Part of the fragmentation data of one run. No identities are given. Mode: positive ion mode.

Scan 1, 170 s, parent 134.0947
          MZ            I
-------------------------
     104.052          999
     103.012          125

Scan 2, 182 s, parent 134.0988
          MZ            I
-------------------------
     110.832          999

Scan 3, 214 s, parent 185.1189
          MZ            I
-------------------------
     124.006          999
     141.056          652
     107.054          637
     130.998          536
     131.959          463
     142.159          203

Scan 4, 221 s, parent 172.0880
          MZ            I
-------------------------
     114.085          999
     114.078          674
     114.092          627
     114.099          279
     114.072          186
     114.106          139

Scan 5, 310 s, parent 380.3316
          MZ            I
-------------------------
     111.080          999
     195.073          894
     211.053          894
     303.136          841
     147.108          789
     218.086          736
     131.129          631
     313.024          605
     217.009          500
     246.124          197

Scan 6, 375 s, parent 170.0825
          MZ            I
-------------------------
     120.084          999
     112.928          500
     136.077           87

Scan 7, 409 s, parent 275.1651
          MZ            I
-------------------------
     123.075          999
     157.014          972
     141.018          876
     145.105          780
     115.016          766
     134.106          630
     267.764          219

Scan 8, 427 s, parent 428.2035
          MZ            I
-------------------------
     142.045          999
     271.162          737
     394.274          728
     355.238          686
     153.115          660
     315.072          618
     281.093          610
     224.997          584
     229.083          567
     192.113          542
     389.283          542
     206.073          525
     195.082          491
     179.076          466

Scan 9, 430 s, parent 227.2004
          MZ            I
-------------------------
     100.030          999
     206.055          962
     121.054          914
     100.023          865
     122.027          779
     124.913          695
      96.991          658
     100.036          536
      96.985          463
      96.998          451
     100.017          317
     100.043          256
      97.004          195
     100.049          146

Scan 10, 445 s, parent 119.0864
          MZ            I
-------------------------
      98.442          999
      98.448          666
      98.435          555

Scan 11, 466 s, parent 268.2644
          MZ            I
-------------------------
     125.070          999
     138.084          856
     101.951          584
     220.108          324

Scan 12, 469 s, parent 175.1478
          MZ            I
-------------------------
      98.978          999
      98.984          766
      98.972          583
      98.991          366
      98.997          150
     124.935          133
      99.003          100

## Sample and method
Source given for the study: Fungi
Mass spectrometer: micrOTOF
Preparation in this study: Crude extracts of fungal pure cultures analysed by UPLC-HR-ESI-MS/MS on a micrOTOF instrument.
Setting: root endosphere of plants, Europe
Material: crude extract of pure culture
Method: UPLC-HR-ESI-MS/MS micrOTOF
Project: Metabolomics-based chemotaxonomy of root endophytic fungi - UPLC-HR-ESI-MS/MS dataset
